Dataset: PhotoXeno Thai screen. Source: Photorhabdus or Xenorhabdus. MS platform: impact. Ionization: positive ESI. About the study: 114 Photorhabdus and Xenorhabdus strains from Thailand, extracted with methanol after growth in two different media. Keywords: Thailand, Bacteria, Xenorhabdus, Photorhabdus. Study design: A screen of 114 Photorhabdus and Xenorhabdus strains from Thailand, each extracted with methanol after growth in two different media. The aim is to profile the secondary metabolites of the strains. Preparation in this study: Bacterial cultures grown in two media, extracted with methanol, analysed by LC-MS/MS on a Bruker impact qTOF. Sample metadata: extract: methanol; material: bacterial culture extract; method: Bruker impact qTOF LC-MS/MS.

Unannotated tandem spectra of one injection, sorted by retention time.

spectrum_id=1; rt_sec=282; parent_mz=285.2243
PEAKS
• 95.059 0.05
• 100.111 0.18
• 112.086 0.21
• 114.090 1.00
• 115.094 0.06
• 128.106 0.17
• 142.086 0.62
• 156.101 0.11
• 185.165 0.06
• 213.159 0.20
• 225.171 0.06
• 227.177 0.07
• 239.186 0.07
• 244.213 0.09

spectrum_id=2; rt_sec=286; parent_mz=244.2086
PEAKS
• 98.058 0.42
• 103.054 0.43
• 115.053 0.69
• 117.057 0.60
• 118.065 0.51
• 120.080 0.72
• 130.066 0.79
• 132.079 0.98
• 142.066 0.37
• 146.060 1.00
• 154.071 0.69
• 159.092 0.96
• 170.061 0.64
• 188.070 0.44

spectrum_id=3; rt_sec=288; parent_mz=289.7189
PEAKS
• 100.111 1.00
• 101.114 0.06
• 112.086 0.09
• 114.090 0.38
• 128.106 0.65
• 129.110 0.04
• 141.113 0.05
• 142.086 0.24
• 156.102 0.34
• 185.164 0.07
• 213.160 0.05
• 227.178 0.16
• 244.213 0.37
• 245.216 0.05

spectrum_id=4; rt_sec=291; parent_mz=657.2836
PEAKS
• 159.077 0.23
• 187.071 0.20
• 187.111 0.14
• 187.144 0.22
• 258.134 0.15
• 270.109 0.12
• 288.118 0.31
• 651.287 0.26
• 651.612 0.18
• 653.333 1.00
• 653.415 0.10
• 654.340 0.63
• 655.334 0.10
• 657.290 0.17

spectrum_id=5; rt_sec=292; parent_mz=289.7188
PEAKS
• 95.059 0.06
• 100.111 1.00
• 101.114 0.06
• 112.086 0.21
• 114.091 0.29
• 128.106 0.80
• 129.110 0.07
• 142.086 0.20
• 156.101 0.46
• 185.164 0.06
• 213.160 0.08
• 227.176 0.22
• 239.187 0.11
• 244.213 0.17

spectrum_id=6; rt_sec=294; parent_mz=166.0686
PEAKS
• 95.059 1.00
• 96.062 0.04
• 107.011 0.12
• 109.027 0.17
• 112.086 0.09
• 116.049 0.09
• 118.064 0.07
• 120.080 0.04
• 136.039 0.06
• 137.023 0.41
• 138.025 0.06
• 138.066 0.06

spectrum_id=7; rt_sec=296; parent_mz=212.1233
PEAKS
• 98.060 1.00
• 110.059 0.18
• 114.090 0.31
• 115.054 0.22
• 118.064 0.21
• 132.043 0.20
• 133.077 0.18
• 138.127 0.33
• 147.078 0.26
• 154.072 0.66
• 160.088 0.69
• 162.128 0.29
• 167.155 0.20
• 183.151 0.27

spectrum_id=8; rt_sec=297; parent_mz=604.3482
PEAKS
• 99.041 0.08
• 132.063 0.11
• 133.085 0.15
• 134.024 0.07
• 177.113 0.18
• 249.125 0.07
• 288.083 0.08
• 368.052 0.08
• 369.145 1.00
• 369.182 0.11
• 370.151 0.10
• 370.201 0.08
• 371.145 0.10
• 376.090 0.08

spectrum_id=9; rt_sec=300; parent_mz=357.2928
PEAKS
• 95.060 0.18
• 100.111 0.36
• 114.090 0.55
• 120.080 0.14
• 128.106 0.24
• 130.064 0.20
• 132.077 0.12
• 142.086 0.27
• 146.059 0.13
• 155.060 0.14
• 192.091 0.21
• 205.101 0.24
• 220.088 1.00
• 235.113 0.26

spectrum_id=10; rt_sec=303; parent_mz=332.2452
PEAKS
• 95.059 0.08
• 112.086 0.33
• 114.090 1.00
• 115.094 0.07
• 142.086 0.90
• 143.089 0.08
• 185.165 0.13
• 196.133 0.14
• 213.160 0.26
• 220.168 0.09
• 225.171 0.18
• 227.176 0.07
• 255.171 0.06
• 326.244 0.33

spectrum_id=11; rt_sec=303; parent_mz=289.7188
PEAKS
• 95.060 0.06
• 100.111 0.36
• 112.086 0.25
• 114.090 1.00
• 115.094 0.05
• 128.106 0.40
• 142.086 0.64
• 143.089 0.05
• 156.102 0.24
• 199.180 0.06
• 213.160 0.06
• 227.175 0.24
• 239.186 0.17
• 258.228 0.12

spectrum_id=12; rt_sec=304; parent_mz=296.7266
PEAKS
• 100.111 1.00
• 101.114 0.07
• 112.086 0.06
• 114.091 0.13
• 128.106 0.32
• 142.086 0.07
• 156.102 0.18
• 227.177 0.08
• 244.213 0.09

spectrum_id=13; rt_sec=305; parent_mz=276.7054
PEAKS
• 100.111 0.20
• 110.070 0.12
• 114.091 0.13
• 128.106 0.10
• 142.086 0.07
• 191.085 0.05
• 192.094 0.42
• 202.078 0.07
• 203.085 0.12
• 204.094 0.04
• 205.101 0.20
• 220.088 1.00
• 231.082 0.06
• 235.112 0.13

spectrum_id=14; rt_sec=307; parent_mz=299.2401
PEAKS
• 100.111 1.00
• 101.114 0.06
• 112.086 0.06
• 114.090 0.23
• 128.106 0.57
• 129.109 0.04
• 142.086 0.14
• 156.102 0.31
• 199.180 0.06
• 227.179 0.06
• 241.191 0.08
• 244.213 0.27
• 258.229 0.07

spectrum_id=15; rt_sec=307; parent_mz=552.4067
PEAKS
• 110.070 0.13
• 114.091 0.26
• 134.026 1.00
• 142.087 0.11
• 144.045 0.10
• 196.134 0.13
• 213.159 0.25
• 245.188 0.15
• 274.053 0.13
• 326.245 0.37
• 332.248 0.24
• 380.065 0.17
• 439.331 0.16
• 552.410 0.10

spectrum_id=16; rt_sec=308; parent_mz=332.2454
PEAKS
• 95.059 0.08
• 112.086 0.37
• 114.090 0.85
• 142.086 1.00
• 143.089 0.08
• 185.165 0.17
• 196.133 0.15
• 213.160 0.34
• 220.168 0.15
• 225.171 0.25
• 227.175 0.10
• 255.170 0.08
• 326.244 0.49
• 327.247 0.08

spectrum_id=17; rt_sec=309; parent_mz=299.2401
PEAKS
• 100.111 1.00
• 101.114 0.06
• 112.086 0.14
• 114.090 0.16
• 128.106 0.85
• 129.109 0.06
• 142.086 0.10
• 156.101 0.49
• 199.180 0.05
• 227.177 0.08
• 239.187 0.09
• 241.193 0.10
• 244.213 0.08
• 258.229 0.14

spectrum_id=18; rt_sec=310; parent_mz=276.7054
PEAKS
• 95.084 0.05
• 110.070 0.11
• 132.068 0.06
• 165.103 0.07
• 179.064 0.06
• 191.086 0.06
• 192.093 0.34
• 202.079 0.05
• 203.086 0.12
• 205.100 0.16
• 220.088 1.00
• 221.095 0.06
• 235.111 0.13
• 255.062 0.09

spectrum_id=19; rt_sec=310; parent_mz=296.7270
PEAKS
• 100.111 1.00
• 101.114 0.07
• 112.086 0.17
• 114.090 0.17
• 128.106 0.91
• 129.109 0.06
• 142.086 0.12
• 156.101 0.50
• 157.105 0.05
• 199.181 0.05
• 227.175 0.09
• 239.186 0.11
• 241.192 0.11
• 258.229 0.18

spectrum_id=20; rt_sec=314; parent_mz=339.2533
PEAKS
• 95.059 0.12
• 100.111 0.46
• 112.086 0.59
• 114.090 1.00
• 128.106 0.54
• 142.086 0.86
• 156.102 0.50
• 185.165 0.22
• 210.149 0.24
• 213.160 0.41
• 225.171 0.32
• 227.175 0.22
• 269.186 0.08
• 326.244 0.36

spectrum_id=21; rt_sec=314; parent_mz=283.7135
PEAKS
• 95.085 0.05
• 100.111 0.08
• 126.091 0.04
• 165.102 0.07
• 166.086 0.04
• 191.085 0.08
• 192.094 0.35
• 193.096 0.05
• 203.086 0.13
• 204.091 0.08
• 205.101 0.17
• 220.088 1.00
• 221.092 0.20
• 235.112 0.12

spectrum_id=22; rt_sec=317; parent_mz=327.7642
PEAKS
• 100.111 1.00
• 114.090 0.78
• 128.106 0.17
• 142.086 0.69
• 150.129 0.15
• 157.137 0.22
• 185.164 0.20
• 196.133 0.17
• 202.191 0.42
• 210.148 0.26
• 213.160 0.30
• 227.175 0.83
• 283.717 0.25
• 326.243 0.47

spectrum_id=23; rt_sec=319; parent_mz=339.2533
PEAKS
• 95.059 0.09
• 100.111 0.54
• 112.086 0.47
• 114.090 0.85
• 128.106 0.30
• 142.086 1.00
• 156.101 0.27
• 185.165 0.17
• 196.133 0.09
• 210.149 0.11
• 213.160 0.23
• 225.171 0.28
• 227.175 0.40
• 326.244 0.19

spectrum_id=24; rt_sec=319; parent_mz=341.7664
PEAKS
• 100.111 0.54
• 112.086 0.46
• 114.090 0.90
• 128.106 0.32
• 142.086 1.00
• 156.101 0.27
• 185.165 0.17
• 196.133 0.10
• 210.149 0.10
• 213.160 0.24
• 225.171 0.26
• 227.175 0.37
• 326.244 0.20
• 340.259 0.38

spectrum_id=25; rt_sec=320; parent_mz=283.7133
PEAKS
• 183.076 1.00
• 184.080 0.07
• 192.093 0.16
• 203.085 0.05
• 205.100 0.06
• 220.088 0.39
• 221.092 0.08
• 235.112 0.05
• 263.139 0.07

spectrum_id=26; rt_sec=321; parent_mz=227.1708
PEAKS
• 95.059 0.15
• 100.038 0.08
• 103.054 0.24
• 104.048 0.12
• 115.053 0.23
• 118.064 0.28
• 119.072 1.00
• 132.077 0.08
• 165.071 0.12
• 166.077 0.15
• 167.060 0.08
• 178.079 0.12
• 193.102 0.10
• 210.126 0.25

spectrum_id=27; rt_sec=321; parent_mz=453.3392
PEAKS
• 100.111 0.64
• 112.086 0.70
• 114.090 0.79
• 142.086 1.00
• 156.102 0.35
• 210.149 0.22
• 213.159 0.31
• 225.171 0.28
• 227.176 0.53
• 283.717 0.26
• 326.245 0.37
• 339.257 0.74
• 339.760 0.37
• 340.260 0.41

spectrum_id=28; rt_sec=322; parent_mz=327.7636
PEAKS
• 100.111 1.00
• 114.090 0.32
• 128.106 0.13
• 142.086 0.32
• 150.129 0.14
• 185.164 0.16
• 196.133 0.13
• 202.191 0.25
• 210.148 0.16
• 213.160 0.20
• 220.167 0.13
• 227.175 0.48
• 283.717 0.13
• 326.243 0.36

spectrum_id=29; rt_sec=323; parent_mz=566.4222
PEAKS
• 100.111 0.23
• 129.101 0.24
• 134.026 1.00
• 142.086 0.35
• 148.042 0.16
• 314.113 0.15
• 326.244 0.33
• 339.257 0.17
• 339.757 0.15
• 340.257 0.26
• 350.087 0.13
• 366.081 0.43
• 367.085 0.14
• 557.896 0.19

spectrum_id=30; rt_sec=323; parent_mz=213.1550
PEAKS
• 95.084 0.71
• 98.059 1.00
• 114.090 0.30
• 119.072 0.27
• 128.061 0.28
• 129.100 0.31
• 137.070 0.23
• 138.127 0.46
• 140.107 0.44
• 144.046 0.24
• 152.106 0.66
• 153.068 0.42
• 154.074 0.42
• 211.144 0.26

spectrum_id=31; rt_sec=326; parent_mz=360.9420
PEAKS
• 102.066 0.45
• 124.081 0.23
• 129.101 0.13
• 133.085 1.00
• 142.085 0.19
• 146.093 0.12
• 155.098 0.23
• 177.112 0.34
• 199.125 0.11
• 221.138 0.09
• 326.244 0.10
• 354.945 0.17
• 355.276 0.18
• 360.947 0.71

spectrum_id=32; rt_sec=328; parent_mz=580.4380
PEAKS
• 100.112 1.00
• 128.106 0.49
• 142.085 0.35
• 156.099 0.48
• 188.110 0.71
• 210.149 0.83
• 216.105 0.55
• 227.173 0.36
• 269.186 0.37
• 326.244 0.48
• 340.260 0.97
• 346.267 0.41
• 467.358 0.48
• 580.440 0.38

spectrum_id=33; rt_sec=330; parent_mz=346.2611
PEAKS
• 100.111 1.00
• 112.086 0.59
• 114.090 0.72
• 128.106 0.69
• 142.086 0.83
• 156.101 0.69
• 185.165 0.13
• 199.180 0.15
• 210.149 0.16
• 213.160 0.17
• 225.171 0.29
• 227.175 0.35
• 234.183 0.13
• 340.259 0.37

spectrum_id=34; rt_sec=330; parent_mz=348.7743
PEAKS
• 100.111 1.00
• 112.086 0.54
• 114.090 0.78
• 128.106 0.69
• 142.086 0.86
• 156.101 0.65
• 185.165 0.13
• 199.180 0.15
• 210.149 0.15
• 213.160 0.17
• 225.171 0.26
• 227.175 0.35
• 234.183 0.11
• 340.259 0.37

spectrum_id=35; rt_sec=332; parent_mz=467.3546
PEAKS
• 100.111 1.00
• 112.087 0.35
• 114.090 0.96
• 128.106 0.35
• 133.085 0.21
• 134.027 0.32
• 142.086 0.67
• 156.102 0.30
• 185.164 0.24
• 227.175 0.23
• 340.259 0.25
• 354.276 0.23
• 357.300 0.25
• 383.072 0.36

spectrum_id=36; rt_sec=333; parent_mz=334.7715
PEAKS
• 100.111 1.00
• 114.090 0.33
• 128.106 0.15
• 142.086 0.27
• 156.101 0.13
• 157.137 0.09
• 199.180 0.08
• 202.191 0.14
• 210.149 0.14
• 213.160 0.08
• 227.175 0.24
• 234.183 0.19
• 290.725 0.10
• 326.243 0.10

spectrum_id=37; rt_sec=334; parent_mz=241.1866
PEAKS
• 95.085 0.49
• 100.110 0.54
• 103.053 0.58
• 105.069 0.34
• 109.100 0.38
• 110.071 0.92
• 120.080 1.00
• 121.075 0.24
• 122.083 0.25
• 126.090 0.33
• 129.101 0.26
• 154.072 0.26
• 196.040 0.61
• 239.200 0.43

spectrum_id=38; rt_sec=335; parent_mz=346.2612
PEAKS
• 100.111 1.00
• 112.086 0.48
• 114.090 0.59
• 128.106 0.50
• 142.086 0.68
• 156.101 0.52
• 185.165 0.14
• 199.180 0.09
• 210.149 0.17
• 213.160 0.15
• 225.171 0.09
• 227.175 0.39
• 239.186 0.22
• 340.259 0.44

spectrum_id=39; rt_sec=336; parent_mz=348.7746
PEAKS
• 95.059 0.08
• 100.111 1.00
• 112.086 0.46
• 114.090 0.62
• 128.106 0.52
• 142.086 0.69
• 156.101 0.50
• 185.165 0.14
• 199.180 0.09
• 210.149 0.18
• 213.160 0.15
• 227.175 0.36
• 239.187 0.21
• 340.259 0.42

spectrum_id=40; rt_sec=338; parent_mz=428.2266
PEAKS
• 100.111 0.11
• 102.066 0.38
• 124.080 0.39
• 129.101 0.22
• 133.085 1.00
• 142.086 0.12
• 146.092 0.10
• 155.098 0.22
• 177.112 0.42
• 290.189 0.13
• 409.280 0.14
• 411.795 0.11
• 412.296 0.12
• 428.231 0.94

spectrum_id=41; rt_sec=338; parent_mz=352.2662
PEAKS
• 95.059 0.08
• 100.111 1.00
• 101.114 0.07
• 112.086 0.21
• 114.090 0.39
• 128.106 0.90
• 129.109 0.07
• 142.086 0.16
• 156.101 0.32
• 199.180 0.05
• 225.170 0.07
• 227.176 0.06
• 241.191 0.05
• 244.213 0.05

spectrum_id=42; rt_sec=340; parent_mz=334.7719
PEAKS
• 100.111 1.00
• 114.091 0.12
• 128.106 0.12
• 129.102 0.13
• 142.086 0.18
• 156.102 0.12
• 157.137 0.10
• 210.149 0.12
• 213.159 0.07
• 227.176 0.20
• 234.184 0.11
• 256.097 0.07
• 290.724 0.09
• 326.244 0.07

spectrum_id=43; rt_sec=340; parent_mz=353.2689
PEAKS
• 100.111 1.00
• 101.114 0.06
• 112.086 0.33
• 114.090 0.19
• 128.106 0.59
• 142.086 0.21
• 156.101 0.59
• 199.180 0.10
• 224.164 0.10
• 225.170 0.12
• 227.175 0.17
• 239.186 0.10
• 241.191 0.13
• 340.259 0.15

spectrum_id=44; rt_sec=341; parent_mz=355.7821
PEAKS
• 100.111 1.00
• 112.086 0.31
• 114.090 0.19
• 128.106 0.59
• 142.086 0.21
• 156.101 0.57
• 199.180 0.10
• 224.164 0.10
• 225.170 0.10
• 227.175 0.16
• 239.186 0.11
• 241.191 0.11
• 340.259 0.16
• 354.275 0.17

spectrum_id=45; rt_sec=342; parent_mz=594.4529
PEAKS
• 95.048 0.09
• 100.111 0.18
• 111.043 0.11
• 113.060 0.09
• 133.085 0.58
• 142.086 0.11
• 156.101 0.08
• 177.112 0.12
• 196.094 0.11
• 287.146 0.08
• 309.178 1.00
• 310.182 0.14
• 326.244 0.11
• 340.256 0.09

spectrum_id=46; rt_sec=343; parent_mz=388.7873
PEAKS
• 112.086 0.34
• 114.090 0.55
• 142.086 1.00
• 185.165 0.17
• 196.133 0.20
• 213.160 0.26
• 220.167 0.30
• 225.171 0.23
• 227.175 0.14
• 255.170 0.17
• 276.710 0.33
• 326.244 0.65
• 333.252 0.22
• 340.259 0.17

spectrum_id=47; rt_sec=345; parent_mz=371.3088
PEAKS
• 100.111 0.77
• 114.090 0.47
• 118.067 0.29
• 128.106 0.32
• 129.102 0.43
• 130.085 0.46
• 142.085 0.16
• 143.117 1.00
• 147.112 0.47
• 156.101 0.15
• 171.113 0.42
• 185.164 0.50
• 213.160 0.49
• 260.196 0.35

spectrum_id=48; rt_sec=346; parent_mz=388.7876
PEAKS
• 112.086 0.35
• 114.090 0.50
• 142.086 1.00
• 185.165 0.17
• 196.133 0.19
• 213.160 0.27
• 220.167 0.32
• 225.171 0.27
• 227.175 0.17
• 255.170 0.17
• 276.710 0.38
• 326.243 0.70
• 333.252 0.28
• 340.259 0.20

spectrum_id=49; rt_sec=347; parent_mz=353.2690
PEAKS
• 100.111 1.00
• 112.086 0.35
• 114.090 0.29
• 128.106 0.55
• 142.086 0.31
• 156.101 0.58
• 199.180 0.13
• 210.149 0.10
• 224.164 0.07
• 227.175 0.19
• 234.183 0.10
• 239.187 0.19
• 241.191 0.11
• 340.259 0.18

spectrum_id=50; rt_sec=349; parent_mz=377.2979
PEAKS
• 100.111 0.23
• 114.091 0.28
• 129.101 0.35
• 142.086 0.48
• 196.133 0.28
• 202.191 0.40
• 213.159 0.22
• 220.167 0.78
• 276.710 1.00
• 277.211 0.28
• 326.244 0.78
• 333.252 0.52
• 333.754 0.20
• 340.258 0.16

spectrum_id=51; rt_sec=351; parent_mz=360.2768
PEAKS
• 100.111 1.00
• 101.114 0.06
• 112.086 0.23
• 114.090 0.05
• 128.106 0.52
• 156.101 0.50
• 199.180 0.07
• 224.164 0.11
• 225.170 0.05
• 227.176 0.05
• 239.186 0.12
• 241.191 0.16
• 304.741 0.05
• 354.275 0.16

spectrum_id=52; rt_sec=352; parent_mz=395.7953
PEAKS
• 100.111 0.92
• 112.086 0.58
• 114.090 0.55
• 128.106 0.25
• 142.086 1.00
• 156.101 0.45
• 185.165 0.23
• 213.160 0.33
• 220.167 0.27
• 225.171 0.38
• 227.175 0.46
• 283.717 0.53
• 326.244 0.57
• 340.259 0.92

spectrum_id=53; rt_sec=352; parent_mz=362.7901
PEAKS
• 95.059 0.04
• 100.111 1.00
• 101.114 0.06
• 112.086 0.25
• 128.106 0.56
• 156.101 0.54
• 157.105 0.04
• 199.180 0.09
• 224.164 0.13
• 227.175 0.07
• 239.186 0.14
• 241.191 0.17
• 304.741 0.05
• 354.275 0.18

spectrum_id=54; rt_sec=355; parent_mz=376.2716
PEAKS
• 100.111 0.79
• 114.090 0.26
• 129.101 0.58
• 142.086 0.58
• 156.100 0.23
• 227.175 0.49
• 257.197 0.31
• 276.710 0.27
• 283.717 0.54
• 326.244 0.34
• 340.260 0.76
• 340.761 0.26
• 370.275 0.22
• 374.290 1.00

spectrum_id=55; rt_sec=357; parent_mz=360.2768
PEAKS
• 100.111 1.00
• 101.114 0.06
• 112.086 0.25
• 114.090 0.04
• 128.106 0.49
• 156.101 0.52
• 157.105 0.04
• 199.180 0.09
• 224.164 0.11
• 227.175 0.09
• 239.186 0.16
• 241.191 0.17
• 304.741 0.05
• 354.275 0.21

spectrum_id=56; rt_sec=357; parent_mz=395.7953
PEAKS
• 100.111 0.48
• 112.086 0.31
• 114.090 0.60
• 128.106 0.16
• 142.086 1.00
• 156.101 0.28
• 185.165 0.25
• 213.160 0.33
• 225.171 0.22
• 227.175 0.28
• 255.170 0.15
• 283.717 0.31
• 326.244 0.62
• 340.259 0.51

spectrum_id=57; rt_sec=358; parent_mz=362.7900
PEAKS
• 100.111 1.00
• 101.114 0.06
• 112.086 0.22
• 114.090 0.06
• 128.106 0.49
• 142.086 0.06
• 156.101 0.50
• 199.180 0.08
• 224.164 0.10
• 227.175 0.09
• 239.186 0.15
• 241.191 0.16
• 304.741 0.04
• 354.275 0.19

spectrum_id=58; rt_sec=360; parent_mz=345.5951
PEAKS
• 100.111 1.00
• 128.106 0.09
• 129.102 0.17
• 142.086 0.08
• 156.101 0.17
• 216.207 0.19
• 224.164 0.12
• 227.175 0.07
• 241.191 0.25
• 248.198 0.08
• 304.741 0.19
• 320.215 0.09
• 326.230 0.20
• 332.233 0.08

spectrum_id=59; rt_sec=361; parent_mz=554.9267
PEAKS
• 121.064 0.04
• 129.102 0.08
• 133.086 0.09
• 144.077 0.04
• 166.090 0.07
• 177.111 0.06
• 188.103 0.05
• 286.144 0.08
• 326.243 0.04
• 385.292 0.07
• 395.799 0.04
• 547.922 0.11
• 548.424 0.06
• 554.931 1.00

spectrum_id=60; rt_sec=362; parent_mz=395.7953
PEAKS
• 100.111 0.20
• 112.086 0.39
• 114.090 0.49
• 142.086 1.00
• 185.165 0.15
• 196.133 0.15
• 213.160 0.23
• 220.167 0.24
• 227.175 0.30
• 239.187 0.18
• 276.710 0.29
• 283.717 0.13
• 326.244 0.62
• 340.259 0.57

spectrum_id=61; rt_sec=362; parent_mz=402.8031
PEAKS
• 100.111 1.00
• 112.086 0.31
• 114.090 0.19
• 128.106 0.21
• 142.086 0.33
• 156.101 0.37
• 210.149 0.15
• 213.160 0.11
• 225.171 0.22
• 227.175 0.35
• 290.725 0.29
• 340.259 0.41
• 347.267 0.23
• 354.275 0.14

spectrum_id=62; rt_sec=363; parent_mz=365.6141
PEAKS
• 100.111 1.00
• 101.114 0.06
• 112.086 0.15
• 128.106 0.18
• 156.101 0.30
• 213.196 0.05
• 224.164 0.08
• 239.186 0.12
• 241.191 0.10
• 248.199 0.06
• 311.749 0.06
• 362.794 0.05

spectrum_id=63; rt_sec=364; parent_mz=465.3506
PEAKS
• 100.111 1.00
• 111.043 0.13
• 112.085 0.19
• 114.091 0.46
• 128.106 0.36
• 129.101 0.60
• 133.085 0.32
• 142.086 0.38
• 156.102 0.33
• 213.161 0.12
• 227.174 0.13
• 239.188 0.11
• 326.245 0.11
• 340.259 0.12

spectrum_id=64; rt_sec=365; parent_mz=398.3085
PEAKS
• 100.111 1.00
• 112.086 0.49
• 114.090 0.39
• 128.106 0.33
• 142.086 0.74
• 156.101 0.51
• 185.165 0.19
• 213.160 0.26
• 225.171 0.26
• 227.175 0.40
• 290.725 0.34
• 326.244 0.51
• 340.259 0.55
• 347.267 0.28

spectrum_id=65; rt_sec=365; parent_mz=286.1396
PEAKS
• 95.084 0.14
• 100.020 0.09
• 101.106 0.06
• 103.053 0.19
• 105.069 0.05
• 109.101 0.05
• 116.048 0.07
• 121.064 1.00
• 122.068 0.08
• 129.102 0.64
• 130.086 0.11
• 144.044 0.63
• 257.197 0.10
• 275.208 0.10

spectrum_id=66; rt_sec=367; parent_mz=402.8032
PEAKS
• 100.111 1.00
• 112.086 0.38
• 114.090 0.32
• 128.106 0.34
• 142.086 0.56
• 156.101 0.59
• 185.165 0.19
• 213.160 0.26
• 225.171 0.29
• 227.175 0.28
• 290.725 0.33
• 326.244 0.41
• 340.259 0.42
• 347.267 0.30

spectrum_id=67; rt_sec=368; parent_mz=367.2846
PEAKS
• 100.111 1.00
• 101.114 0.06
• 112.086 0.14
• 128.106 0.29
• 156.101 0.31
• 213.196 0.04
• 224.164 0.07
• 239.186 0.09
• 241.191 0.09
• 248.199 0.05

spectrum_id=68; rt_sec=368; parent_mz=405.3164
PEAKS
• 100.111 1.00
• 112.086 0.37
• 114.090 0.39
• 128.106 0.34
• 142.086 0.69
• 156.101 0.55
• 185.165 0.18
• 213.160 0.23
• 225.171 0.22
• 227.175 0.31
• 290.725 0.29
• 326.243 0.40
• 340.259 0.42
• 347.267 0.28

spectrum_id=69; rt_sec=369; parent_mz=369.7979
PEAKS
• 100.111 1.00
• 101.114 0.06
• 112.086 0.12
• 128.106 0.32
• 156.101 0.33
• 224.164 0.07
• 239.186 0.07
• 241.191 0.08
• 248.199 0.05
• 258.229 0.04
• 368.290 0.13

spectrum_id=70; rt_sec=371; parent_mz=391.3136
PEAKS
• 100.111 1.00
• 114.091 0.21
• 142.086 0.39
• 202.191 0.21
• 220.168 0.23
• 227.175 0.49
• 234.183 0.20
• 283.718 0.40
• 290.725 0.42
• 326.244 0.33
• 340.259 0.39
• 347.268 0.50
• 347.769 0.19
• 354.275 0.20

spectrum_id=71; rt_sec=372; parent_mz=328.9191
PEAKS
• 129.101 0.26
• 213.160 0.06
• 243.180 0.05
• 257.195 0.05
• 275.207 0.05
• 278.096 0.19
• 280.095 0.07
• 290.225 0.05
• 317.243 0.06
• 323.248 0.15
• 326.099 1.00
• 326.245 0.06
• 327.102 0.14
• 328.923 0.17

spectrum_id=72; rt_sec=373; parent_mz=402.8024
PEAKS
• 100.111 0.94
• 112.086 0.41
• 114.090 0.54
• 128.106 0.30
• 142.086 1.00
• 156.101 0.52
• 213.159 0.29
• 227.175 0.41
• 239.186 0.25
• 283.717 0.36
• 326.243 0.56
• 340.259 0.49
• 347.267 0.37
• 354.275 0.23

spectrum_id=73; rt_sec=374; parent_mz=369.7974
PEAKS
• 100.111 1.00
• 101.114 0.05
• 112.086 0.07
• 128.106 0.31
• 156.101 0.32
• 199.180 0.06
• 224.164 0.04
• 227.175 0.04
• 239.186 0.04
• 241.192 0.06
• 258.228 0.09
• 354.275 0.07
• 368.290 0.08
• 369.802 0.07

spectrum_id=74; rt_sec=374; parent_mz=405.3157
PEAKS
• 100.111 1.00
• 112.086 0.37
• 114.090 0.38
• 128.106 0.34
• 142.086 0.65
• 156.101 0.54
• 210.149 0.16
• 213.160 0.19
• 225.171 0.17
• 227.175 0.29
• 283.717 0.17
• 326.243 0.32
• 340.259 0.47
• 354.275 0.30

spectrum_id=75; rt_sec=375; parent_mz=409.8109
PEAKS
• 100.111 1.00
• 112.086 0.23
• 128.106 0.27
• 142.086 0.14
• 156.101 0.45
• 213.159 0.08
• 224.164 0.10
• 225.171 0.19
• 227.175 0.10
• 234.183 0.15
• 297.733 0.23
• 340.259 0.33
• 354.275 0.32
• 354.777 0.09

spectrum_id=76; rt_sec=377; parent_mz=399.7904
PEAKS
• 100.111 0.64
• 112.086 0.46
• 114.090 0.50
• 142.086 1.00
• 156.101 0.33
• 210.149 0.23
• 213.160 0.18
• 227.175 0.63
• 239.186 0.31
• 283.717 0.50
• 326.244 0.47
• 340.259 0.52
• 347.267 0.37
• 354.275 0.24

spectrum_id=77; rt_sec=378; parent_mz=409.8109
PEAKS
• 100.111 1.00
• 112.086 0.22
• 114.090 0.13
• 128.106 0.23
• 142.086 0.25
• 156.101 0.41
• 210.149 0.10
• 225.171 0.11
• 227.175 0.18
• 234.183 0.11
• 290.725 0.09
• 297.733 0.14
• 340.259 0.32
• 354.275 0.40

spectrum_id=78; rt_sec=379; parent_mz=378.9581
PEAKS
• 100.111 1.00
• 101.114 0.06
• 128.106 0.13
• 156.101 0.19
• 213.196 0.08
• 241.191 0.10
• 258.228 0.07
• 368.291 0.13
• 376.810 0.35
• 377.311 0.19
• 378.962 0.05

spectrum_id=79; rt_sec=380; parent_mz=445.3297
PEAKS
• 100.111 0.42
• 112.086 0.32
• 114.091 0.42
• 133.085 0.41
• 142.086 0.98
• 156.101 0.24
• 213.160 0.38
• 225.171 0.23
• 227.175 0.39
• 276.710 0.29
• 326.244 1.00
• 333.252 0.32
• 340.259 0.61
• 389.794 0.37

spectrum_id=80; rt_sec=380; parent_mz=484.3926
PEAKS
• 100.111 1.00
• 114.091 0.27
• 128.107 0.36
• 129.102 0.25
• 142.085 0.21
• 156.102 0.50
• 199.180 0.09
• 213.161 0.10
• 227.175 0.11
• 326.245 0.12
• 340.258 0.09
• 354.275 0.18
• 368.292 0.09
• 481.925 0.09

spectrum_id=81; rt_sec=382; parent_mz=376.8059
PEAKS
• 100.111 1.00
• 101.114 0.06
• 128.106 0.22
• 156.101 0.22
• 213.196 0.05
• 241.192 0.07
• 258.229 0.08
• 368.290 0.08
• 376.809 0.08

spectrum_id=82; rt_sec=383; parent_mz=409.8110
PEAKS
• 100.111 1.00
• 112.086 0.36
• 114.090 0.20
• 128.106 0.34
• 142.086 0.37
• 156.101 0.63
• 213.160 0.16
• 227.175 0.26
• 239.187 0.22
• 290.726 0.30
• 326.244 0.29
• 340.260 0.40
• 354.275 0.45
• 354.777 0.13

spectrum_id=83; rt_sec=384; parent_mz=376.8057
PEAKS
• 100.111 1.00
• 101.114 0.05
• 128.106 0.29
• 156.101 0.29
• 213.196 0.05
• 241.192 0.07
• 258.229 0.07
• 368.291 0.06
• 376.810 0.08

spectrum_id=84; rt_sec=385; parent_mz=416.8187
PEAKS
• 100.111 1.00
• 101.114 0.07
• 112.086 0.15
• 128.106 0.18
• 142.086 0.09
• 156.101 0.31
• 224.164 0.07
• 225.171 0.12
• 227.175 0.10
• 241.191 0.13
• 304.741 0.15
• 354.275 0.23
• 361.283 0.14
• 361.785 0.06

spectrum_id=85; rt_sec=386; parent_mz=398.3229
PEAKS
• 100.111 1.00
• 142.086 0.14
• 156.101 0.17
• 216.207 0.23
• 227.176 0.25
• 234.183 0.24
• 290.725 0.52
• 291.227 0.18
• 326.243 0.15
• 340.260 0.28
• 352.907 0.23
• 354.275 0.47
• 354.777 0.15
• 362.911 0.21

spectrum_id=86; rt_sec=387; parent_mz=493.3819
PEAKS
• 100.111 0.35
• 102.066 0.67
• 114.090 0.15
• 124.080 0.50
• 128.106 0.12
• 129.101 0.19
• 133.085 1.00
• 142.086 0.09
• 144.076 0.10
• 146.093 0.13
• 155.098 0.16
• 156.101 0.15
• 177.112 0.23
• 340.259 0.09

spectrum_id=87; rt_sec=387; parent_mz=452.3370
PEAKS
• 100.111 0.33
• 112.086 0.26
• 114.090 0.30
• 142.086 0.79
• 185.165 0.18
• 213.160 0.24
• 225.171 0.26
• 227.175 0.27
• 276.709 0.25
• 283.717 0.21
• 326.244 0.74
• 340.259 1.00
• 396.802 0.42
• 397.303 0.21

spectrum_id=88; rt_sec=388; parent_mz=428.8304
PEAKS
• 100.111 1.00
• 112.086 0.23
• 114.090 0.17
• 118.068 0.33
• 128.081 0.23
• 128.106 0.22
• 142.086 0.28
• 156.101 0.34
• 241.191 0.13
• 297.733 0.14
• 306.711 0.14
• 354.274 0.16
• 361.283 0.16
• 361.784 0.20

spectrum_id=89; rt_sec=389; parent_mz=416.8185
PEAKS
• 100.111 1.00
• 112.086 0.18
• 128.106 0.31
• 156.101 0.50
• 224.164 0.11
• 227.176 0.08
• 234.183 0.08
• 239.186 0.08
• 241.191 0.08
• 297.733 0.11
• 340.259 0.24
• 354.275 0.18
• 361.283 0.14
• 361.785 0.07

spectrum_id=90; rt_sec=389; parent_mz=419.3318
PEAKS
• 100.111 1.00
• 112.086 0.18
• 128.106 0.33
• 156.101 0.49
• 224.164 0.12
• 227.175 0.08
• 234.183 0.08
• 239.186 0.08
• 241.191 0.08
• 283.201 0.06
• 297.733 0.11
• 340.259 0.23
• 354.275 0.16
• 361.283 0.14

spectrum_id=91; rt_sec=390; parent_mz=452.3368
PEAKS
• 100.111 0.38
• 112.086 0.33
• 114.090 0.35
• 142.086 0.93
• 185.165 0.21
• 213.159 0.34
• 220.168 0.22
• 225.171 0.23
• 227.175 0.27
• 276.709 0.31
• 326.243 1.00
• 327.246 0.35
• 340.259 0.93
• 396.801 0.41
